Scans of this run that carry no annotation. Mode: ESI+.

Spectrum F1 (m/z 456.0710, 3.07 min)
125.004:90
126.012:47
138.009:30
152.018:67
156.020:61
166.029:100
167.027:30
197.050:51
209.012:51
241.037:41

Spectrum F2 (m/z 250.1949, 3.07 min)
45.998:17
98.058:14
110.048:31
125.070:100
126.071:14
128.925:13
167.118:28
168.915:13
193.119:15
202.080:20

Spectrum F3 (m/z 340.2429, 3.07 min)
91.055:47
110.060:6
114.092:6
123.057:6
143.092:7
167.117:9
174.129:100
175.132:13
191.114:9
219.159:6

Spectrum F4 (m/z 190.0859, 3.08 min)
91.057:76
114.095:73
115.058:74
125.063:71
163.053:82
187.058:67
188.061:100

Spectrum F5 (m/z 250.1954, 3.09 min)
96.046:12
103.976:11
107.057:23
110.047:29
124.059:12
125.071:100
126.071:22
145.047:11
167.120:40
203.078:12

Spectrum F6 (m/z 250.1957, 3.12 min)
107.060:6
110.048:18
125.071:100
126.074:7
167.118:12
202.080:6
203.086:6

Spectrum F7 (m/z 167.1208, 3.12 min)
76.066:16
91.052:27
104.050:22
110.047:47
111.049:20
122.059:100
123.056:42
125.052:16
125.073:90
140.072:55

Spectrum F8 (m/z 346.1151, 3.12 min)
178.077:26
189.069:32
190.077:69
207.080:37
218.071:30
221.060:70
236.083:100
237.087:44
315.067:82
316.073:34

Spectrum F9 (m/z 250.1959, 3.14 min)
107.060:5
110.047:19
123.054:6
125.071:100
126.073:6
167.117:11
202.080:7

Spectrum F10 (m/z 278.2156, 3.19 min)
116.059:10
119.083:10
121.065:100
127.074:11
132.060:20
135.084:11
147.076:31
173.092:18
174.099:10
215.139:17

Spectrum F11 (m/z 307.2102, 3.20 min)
50.050:49
99.044:39
116.103:78
123.116:83
137.077:41
145.049:100
155.890:44
200.145:46
202.111:81
203.108:40

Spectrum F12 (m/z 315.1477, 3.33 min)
105.042:26
114.007:23
135.045:100
156.901:28
182.996:28
234.071:24
236.091:28
246.141:25
247.147:29
249.981:23

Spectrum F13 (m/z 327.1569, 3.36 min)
137.009:35
139.016:30
158.065:30
158.097:51
166.065:34
167.031:37
209.111:31
210.129:41
224.103:30
254.061:100

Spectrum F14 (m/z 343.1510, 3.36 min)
143.093:37
175.137:33
193.091:34
199.047:35
204.099:50
216.037:33
218.069:56
240.043:100
281.087:39
343.146:56

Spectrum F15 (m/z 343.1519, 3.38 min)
212.054:50
222.089:38
225.061:62
240.046:100
241.052:85
242.038:32
254.060:35
255.065:37
280.073:48
281.088:49

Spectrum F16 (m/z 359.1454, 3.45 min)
133.070:37
225.059:56
226.026:35
226.070:61
240.048:100
241.053:63
241.081:37
281.083:96
298.081:61
298.105:43

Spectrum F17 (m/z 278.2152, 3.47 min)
117.070:14
121.065:100
135.080:13
144.057:12
147.080:58
158.068:17
159.081:22
171.074:15
173.095:19
215.145:14

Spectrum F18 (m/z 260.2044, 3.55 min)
91.053:20
103.056:19
115.058:21
121.065:100
147.079:73
158.068:25
159.079:28
173.093:28
177.112:17
215.138:19

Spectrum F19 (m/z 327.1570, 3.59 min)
207.104:64
212.041:56
212.067:66
222.090:76
223.097:100
224.060:59
239.077:80
241.052:68
243.043:50
254.067:62

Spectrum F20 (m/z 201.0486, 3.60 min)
115.111:10
132.906:13
137.135:15
146.078:11
146.940:11
152.062:12
165.069:100
166.078:60
167.076:14
171.024:13

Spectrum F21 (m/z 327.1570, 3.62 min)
173.800:21
206.062:23
211.047:28
212.048:33
222.090:100
223.095:24
239.078:39
241.050:22
254.064:65
255.060:44

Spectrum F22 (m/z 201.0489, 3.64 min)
115.053:19
126.013:19
136.005:21
139.056:18
154.908:21
158.954:33
165.068:100
165.093:19
166.075:34
167.075:26

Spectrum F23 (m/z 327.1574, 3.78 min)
206.098:13
207.102:31
211.041:17
212.050:22
222.091:100
223.092:20
239.077:38
240.087:16
241.052:23
254.063:72

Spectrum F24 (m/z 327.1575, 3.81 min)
212.053:35
222.091:98
223.097:20
236.051:24
239.073:43
240.082:31
241.056:23
254.063:100
255.068:44
282.089:20

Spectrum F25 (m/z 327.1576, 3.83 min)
206.057:17
211.047:17
212.052:33
222.091:100
223.094:21
239.074:43
240.079:21
241.058:33
254.064:83
255.070:20

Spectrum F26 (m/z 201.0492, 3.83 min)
70.045:7
84.934:7
100.096:6
115.055:11
165.070:100
166.077:21
167.080:14
168.057:10
199.032:10
201.049:7

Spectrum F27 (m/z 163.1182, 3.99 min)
107.071:88
109.006:100
155.039:71

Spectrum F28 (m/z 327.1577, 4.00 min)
206.094:15
211.045:13
212.051:18
222.091:100
223.094:17
236.052:17
237.056:12
239.074:25
254.063:71
255.067:15

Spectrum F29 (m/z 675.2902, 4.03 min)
198.211:8
280.936:9
301.993:7
315.951:8
349.132:100
349.177:8
350.135:16
351.101:11
351.135:9
352.098:9

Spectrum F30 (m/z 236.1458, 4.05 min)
89.045:36
136.049:51
138.048:42
142.124:100
178.074:47

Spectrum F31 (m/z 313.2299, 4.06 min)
131.022:63
135.118:54
149.027:64
174.903:53
184.110:50
198.123:100
209.978:57
227.114:85
268.204:61
313.227:56

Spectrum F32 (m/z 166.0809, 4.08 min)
118.066:66
122.061:100
136.079:56
139.062:61
140.070:53
163.058:52
164.053:61
166.078:73

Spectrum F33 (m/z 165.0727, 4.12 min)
103.057:11
107.088:14
108.077:13
115.058:25
117.888:15
136.884:16
140.060:13
147.104:17
163.056:13
165.070:100

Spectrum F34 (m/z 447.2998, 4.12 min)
101.950:16
158.070:21
160.991:15
202.054:16
218.908:15
258.031:17
294.022:15
316.015:20
362.989:20
447.294:100

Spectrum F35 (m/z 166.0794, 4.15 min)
57.998:46
78.024:74
94.063:59
133.112:68
139.057:72
147.036:63
148.976:56
163.054:85
164.058:100
164.163:54

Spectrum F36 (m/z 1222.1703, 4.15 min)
91.062:16
166.076:41
201.046:100
202.047:29
203.042:60
301.077:20
303.148:18
823.007:17
847.742:19
969.150:16

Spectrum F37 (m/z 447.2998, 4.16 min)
133.083:90
189.121:100
201.065:76
203.046:78
223.892:76
245.262:82
274.908:75
337.099:92
349.891:82
405.078:86

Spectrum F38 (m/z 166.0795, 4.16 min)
77.992:41
80.988:46
108.085:36
114.966:39
116.059:35
138.048:38
139.052:100
140.068:75
163.055:37
164.058:57

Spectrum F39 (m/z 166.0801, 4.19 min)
65.967:19
80.070:17
95.073:24
115.056:37
123.108:21
139.053:86
140.060:42
150.093:20
163.053:55
164.061:100

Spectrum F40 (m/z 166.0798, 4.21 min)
64.930:18
106.067:15
115.055:43
123.088:16
139.053:69
139.923:16
157.095:16
160.847:13
163.053:75
164.060:100

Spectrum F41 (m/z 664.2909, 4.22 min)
189.137:28
201.042:100
203.043:33
264.986:27
299.126:76
301.129:83
303.147:32
363.064:37
525.340:27
659.690:28

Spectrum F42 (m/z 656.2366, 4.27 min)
133.984:41
167.027:38
301.036:100
302.026:36
305.009:36
346.062:40
347.921:29
348.053:40
478.808:37
624.169:32

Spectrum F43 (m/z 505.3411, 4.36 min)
102.093:82
203.026:98
246.863:98
258.847:82
297.871:84
310.211:98
331.872:82
356.372:98
389.924:90
407.810:100

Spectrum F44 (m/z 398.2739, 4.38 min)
105.069:15
121.062:35
135.080:100
147.085:22
158.067:12
178.120:24
179.124:14
215.138:15
304.179:12
331.912:12

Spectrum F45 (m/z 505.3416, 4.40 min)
146.995:100
148.076:86
156.032:83
174.125:85
237.178:93
253.736:95
321.940:86
341.976:86
363.073:93
428.512:78

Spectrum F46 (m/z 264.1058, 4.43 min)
61.075:28
114.018:25
165.071:38
181.090:32
193.092:69
207.010:33
207.098:32
208.113:43
236.107:100
237.107:28

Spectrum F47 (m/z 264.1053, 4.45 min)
165.067:52
166.089:16
191.081:33
192.076:21
193.084:18
207.101:24
208.112:56
236.108:100
237.115:19
264.104:26

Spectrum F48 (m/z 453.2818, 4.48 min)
111.839:7
122.902:8
130.064:10
144.083:12
162.128:18
174.128:10
199.134:6
230.191:100
231.193:19
388.785:7

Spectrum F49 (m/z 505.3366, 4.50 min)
177.034:31
256.126:34
281.911:46
303.916:43
393.915:37
442.149:33
486.367:34
486.675:40
503.308:50
505.342:100

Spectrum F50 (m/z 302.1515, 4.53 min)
111.075:30
153.080:33
165.070:63
166.079:100
167.078:39
167.889:39
193.075:34
202.071:40
206.188:39
300.221:45

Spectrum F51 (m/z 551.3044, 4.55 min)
94.070:29
96.082:28
159.072:29
187.083:49
190.075:30
203.080:30
203.118:100
213.105:28
215.106:38
231.115:39

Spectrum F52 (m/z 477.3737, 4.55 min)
195.118:18
233.183:17
238.759:20
248.959:20
250.063:24
250.176:100
251.178:17
288.033:22
318.340:21
334.102:19

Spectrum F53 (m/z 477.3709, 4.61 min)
93.041:10
218.911:9
250.177:100
251.126:25
251.153:11
251.181:22
273.145:10
302.166:11
362.190:11
375.133:11

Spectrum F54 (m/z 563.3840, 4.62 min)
96.124:7
247.073:7
250.167:8
316.089:7
335.151:7
359.955:7
392.909:7
502.191:9
560.183:7
563.378:100

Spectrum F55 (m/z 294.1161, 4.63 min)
175.040:15
208.117:16
223.090:18
236.067:34
250.084:16
251.092:100
252.094:24
257.897:14
266.117:37
294.112:43

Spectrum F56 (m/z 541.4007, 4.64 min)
117.095:14
159.960:14
217.069:15
300.708:18
303.153:15
316.092:100
317.098:17
318.113:15
453.946:17
458.997:18

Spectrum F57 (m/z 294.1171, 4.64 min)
68.946:18
100.924:17
195.063:20
196.821:20
235.067:18
251.095:100
252.096:22
266.114:36
279.090:26
294.114:33

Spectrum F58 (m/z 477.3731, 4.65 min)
104.059:10
137.096:10
156.097:12
173.923:13
220.945:11
250.176:100
251.186:24
401.932:9
429.172:10
430.286:10

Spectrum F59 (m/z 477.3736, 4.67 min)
154.121:17
156.042:18
250.177:100
251.180:54
252.171:24
255.165:24
260.098:16
269.019:18
330.384:20
351.367:23

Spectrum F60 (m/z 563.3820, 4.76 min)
201.054:45
296.128:55
304.336:52
326.236:44
334.109:45
342.102:47
369.101:57
561.281:46
561.350:100
561.383:59

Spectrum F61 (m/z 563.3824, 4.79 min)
122.070:52
135.030:48
215.105:51
302.900:54
340.962:55
413.918:44
446.071:44
448.993:54
542.763:63
561.355:100

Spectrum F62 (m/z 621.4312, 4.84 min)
123.119:74
217.039:68
268.918:71
269.755:73
324.890:69
341.229:74
372.247:100
391.742:73
482.806:69
558.592:69

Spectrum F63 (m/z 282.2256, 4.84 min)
87.907:36
110.072:40
129.075:32
153.132:42
165.100:32
167.078:40
182.093:32
197.124:34
199.126:32
282.221:100

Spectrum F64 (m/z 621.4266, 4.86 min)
156.946:79
166.007:100
359.253:73
447.257:88
447.986:89
461.243:71
465.737:88
474.732:79
490.798:71
611.317:84

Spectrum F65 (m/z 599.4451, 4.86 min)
117.090:100
282.834:61
314.922:36
338.196:42
375.187:37
405.919:38
467.078:38
478.735:38
547.340:44
593.812:49

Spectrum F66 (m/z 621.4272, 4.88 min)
147.041:91
293.129:89
365.824:84
367.817:82
422.113:87
431.145:95
586.733:96
601.968:100
614.539:89
619.330:93

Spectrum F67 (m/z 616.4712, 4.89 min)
117.089:100
128.952:39
207.067:49
296.827:38
323.134:45
339.068:40
426.221:45
446.063:38
474.077:42
563.508:49

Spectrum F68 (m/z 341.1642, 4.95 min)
125.080:100
175.003:31
199.103:30
215.052:32
233.045:49
234.053:45
245.044:31
277.000:40
314.104:62
329.114:44

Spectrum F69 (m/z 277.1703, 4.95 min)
72.975:36
75.090:43
111.043:100
125.080:67
174.064:35
191.075:41
207.098:35
217.051:32
251.055:33
275.270:37

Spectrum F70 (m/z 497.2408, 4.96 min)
125.083:100
195.100:56
277.163:36
314.107:27
316.110:32
329.114:32
332.116:31
347.127:53
350.127:48
375.136:29

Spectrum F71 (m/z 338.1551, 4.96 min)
125.083:100
153.093:34
175.082:31
191.008:48
202.051:36
215.042:55
233.047:53
249.041:35
296.100:47
314.105:94

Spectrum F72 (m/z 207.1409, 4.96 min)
103.057:49
128.065:39
141.938:39
142.855:54
161.061:50
172.992:46
176.012:67
181.025:39
190.999:100
195.861:41

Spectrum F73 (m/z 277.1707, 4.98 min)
93.034:27
111.043:28
125.083:100
131.058:25
149.022:25
153.090:27
153.134:25
183.072:21
263.896:30
275.254:20

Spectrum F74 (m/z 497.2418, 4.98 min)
125.082:100
153.092:35
165.090:37
195.103:62
277.165:39
314.106:77
329.116:45
332.117:67
347.132:92
375.130:56

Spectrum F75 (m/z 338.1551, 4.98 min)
125.081:99
189.085:37
195.097:59
231.027:42
233.041:40
251.059:70
269.069:49
296.091:56
314.104:98
332.119:100

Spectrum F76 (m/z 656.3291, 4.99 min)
125.082:28
277.165:9
332.119:9
341.158:100
342.161:16
347.122:10
357.119:16
358.117:8
375.133:22
393.144:10

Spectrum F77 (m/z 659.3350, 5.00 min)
125.082:49
296.126:23
329.112:29
330.073:20
332.114:30
341.157:100
342.163:41
343.170:25
347.129:23
375.137:26

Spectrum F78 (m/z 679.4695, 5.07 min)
179.105:18
198.929:18
219.076:19
316.124:21
356.962:24
401.089:17
448.866:20
451.742:19
618.111:18
679.461:100

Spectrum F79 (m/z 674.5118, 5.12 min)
117.092:72
119.097:72
225.037:77
259.116:82
305.844:82
308.838:91
437.186:86
515.696:79
635.226:81
664.443:100

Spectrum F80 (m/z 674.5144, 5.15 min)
313.955:54
410.967:59
423.419:76
437.193:56
442.162:63
453.178:79
454.178:79
464.141:100
468.844:56
537.043:52

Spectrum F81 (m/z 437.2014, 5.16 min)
157.075:38
196.109:45
226.925:35
266.144:45
284.957:38
303.112:100
307.999:31
353.433:34
377.186:30
437.200:55

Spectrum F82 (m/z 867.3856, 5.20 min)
453.167:100
454.171:29
455.168:11

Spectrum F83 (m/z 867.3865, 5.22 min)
438.199:4
453.167:100
454.170:26
455.168:12

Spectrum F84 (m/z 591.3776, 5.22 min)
123.017:76
203.020:77
213.108:74
237.080:82
323.070:74
368.929:73
380.021:100
429.271:77
487.333:77
522.680:71

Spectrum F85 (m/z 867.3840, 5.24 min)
129.045:10
333.706:9
410.314:8
412.923:10
419.383:8
441.439:8
453.077:8
453.167:100
454.170:27
455.162:19

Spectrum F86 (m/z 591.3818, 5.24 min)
214.910:92
298.362:67
352.880:75
362.956:69
413.947:67
439.296:70
472.160:72
480.980:72
545.356:100
546.368:64

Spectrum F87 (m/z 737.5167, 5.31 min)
102.067:89
197.981:68
226.955:65
428.318:65
514.042:65
515.867:71
531.975:76
540.946:67
548.765:67
668.943:100

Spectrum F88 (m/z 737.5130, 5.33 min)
137.065:100
291.162:75
380.295:69
390.816:76
400.264:88
472.080:75
488.339:73
521.947:68
578.133:68
724.787:71

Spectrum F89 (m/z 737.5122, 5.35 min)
179.039:9
309.972:10
379.187:9
451.108:8
521.765:8
630.194:9
644.953:9
652.608:9
735.480:9
737.501:100

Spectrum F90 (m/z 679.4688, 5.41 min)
206.981:58
217.019:44
218.923:34
300.842:43
347.182:36
557.533:38
568.807:45
608.417:48
635.341:37
679.464:100

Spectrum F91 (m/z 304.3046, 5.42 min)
75.885:23
91.057:48
92.058:35
138.067:21
166.078:45
210.226:22
212.233:100
260.920:20
272.231:21
304.303:30

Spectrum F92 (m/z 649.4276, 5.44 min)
119.084:69
123.873:66
226.206:85
325.923:67
331.999:100
337.084:66
358.140:80
428.142:87
441.994:67
526.582:72

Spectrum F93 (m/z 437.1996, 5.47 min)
133.067:77
136.105:100
179.010:82
189.020:84
239.166:79
240.905:80
265.129:89
287.122:84
303.129:80
304.138:80

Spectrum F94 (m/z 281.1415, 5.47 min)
105.072:22
106.085:23
116.976:17
125.059:17
129.070:17
133.064:100
169.137:20
180.197:16
187.922:19
206.146:16

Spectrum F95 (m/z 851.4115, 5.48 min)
134.065:18
372.973:20
435.242:14
436.144:14
437.194:100
438.201:54
543.947:16
726.800:21
807.974:22
810.358:15

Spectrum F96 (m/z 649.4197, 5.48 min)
134.072:32
239.129:24
325.267:24
437.175:21
438.187:24
469.404:28
488.944:22
603.406:30
604.404:20
649.412:100

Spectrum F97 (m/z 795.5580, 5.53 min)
129.985:34
181.109:32
217.086:24
376.051:23
380.126:24
501.932:22
514.960:30
532.091:22
658.046:23
795.546:100

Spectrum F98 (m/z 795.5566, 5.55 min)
94.868:77
203.966:73
320.877:71
334.856:73
338.929:100
412.964:77
539.015:85
564.629:90
577.184:73
633.006:73

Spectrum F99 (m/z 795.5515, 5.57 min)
123.046:12
191.053:13
285.085:12
286.161:14
294.097:12
383.953:15
459.794:12
513.168:12
549.573:12
795.552:100

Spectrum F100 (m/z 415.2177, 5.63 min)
55.067:12
65.966:10
89.968:12
107.086:15
119.085:16
123.085:10
133.066:100
134.071:25
172.953:10
212.210:9

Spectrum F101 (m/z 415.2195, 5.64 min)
91.057:18
105.069:20
113.055:19
123.081:17
133.065:100
133.103:17
137.128:20
209.883:18
216.146:19
295.187:19

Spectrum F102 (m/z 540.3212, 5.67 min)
223.068:42
225.094:44
234.751:52
235.071:53
236.083:100
305.061:53
306.064:46
321.209:45
433.168:50
491.257:43

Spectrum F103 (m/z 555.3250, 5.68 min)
177.029:26
233.084:58
243.168:28
289.153:100
289.182:23
290.156:33
309.892:23
330.959:26
390.836:24
396.357:23

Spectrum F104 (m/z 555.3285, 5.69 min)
46.017:17
148.178:17
233.088:29
277.180:18
286.879:18
289.154:100
307.169:21
323.990:18
353.201:23
497.102:19

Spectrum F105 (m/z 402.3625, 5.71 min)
159.017:15
215.179:15
278.112:21
283.262:100
284.264:17
285.287:19
293.024:17
304.920:17
320.902:17
332.199:16

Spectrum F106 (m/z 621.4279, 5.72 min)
125.086:24
156.003:24
179.110:31
184.992:28
289.159:27
369.350:23
408.185:24
422.851:24
572.412:29
621.420:100

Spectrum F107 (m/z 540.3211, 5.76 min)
219.080:20
235.073:65
236.082:100
237.087:34
269.063:72
277.064:24
305.062:49
307.077:22
509.270:24
510.276:22

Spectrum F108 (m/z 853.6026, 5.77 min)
106.952:72
309.955:78
317.095:69
540.336:74
562.805:81
688.200:100
754.084:74
807.680:81
808.005:69
824.155:74

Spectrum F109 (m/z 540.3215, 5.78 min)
207.080:20
219.077:22
235.074:51
236.082:100
237.088:30
267.048:22
269.062:79
277.066:22
305.063:43
509.272:25

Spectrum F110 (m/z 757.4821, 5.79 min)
186.087:48
199.100:63
200.105:48
230.111:57
232.217:68
271.145:100
407.159:51
578.796:48
588.745:49
729.518:64

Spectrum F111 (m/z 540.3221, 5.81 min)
207.078:38
235.077:100
236.083:80
237.088:62
269.059:58
277.074:55
293.067:40
305.064:69
453.793:39
509.267:77

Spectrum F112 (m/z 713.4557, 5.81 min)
200.104:8
214.120:7
242.979:9
327.150:7
376.209:6
388.436:8
443.096:8
465.168:9
634.614:7
713.448:100

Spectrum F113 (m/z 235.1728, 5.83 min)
98.069:21
107.049:25
119.087:21
121.063:22
121.101:20
131.091:27
135.085:34
172.953:19
179.104:100
199.935:21

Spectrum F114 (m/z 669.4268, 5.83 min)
243.124:100
272.212:92
363.923:70
375.194:71
393.236:73
422.846:79
458.537:79
466.515:75
503.079:76
543.097:81

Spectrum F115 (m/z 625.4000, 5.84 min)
45.978:6
126.064:6
156.079:7
213.109:7
271.145:8
301.164:7
345.234:6
460.884:6
555.336:7
625.392:100

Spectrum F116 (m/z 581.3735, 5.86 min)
155.067:19
185.081:8
186.082:13
194.866:7
215.950:7
243.118:12
504.526:7
541.059:8
579.040:8
581.365:100

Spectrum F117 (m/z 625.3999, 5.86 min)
141.051:100
171.066:82
240.877:89
241.925:87
265.940:82
307.144:87
308.145:100
396.967:94
560.286:87
623.421:83

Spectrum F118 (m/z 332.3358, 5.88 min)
91.054:73
102.924:32
109.074:28
110.077:28
127.012:30
131.081:30
169.005:26
219.038:47
240.269:70
332.331:100

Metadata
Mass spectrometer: maXis
Study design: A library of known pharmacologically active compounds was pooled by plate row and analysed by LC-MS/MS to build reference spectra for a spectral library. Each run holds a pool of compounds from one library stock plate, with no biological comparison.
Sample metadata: dose: 10 µM; extract: methanol; run type: standard
Study: NIH Pharmacologically Active Library
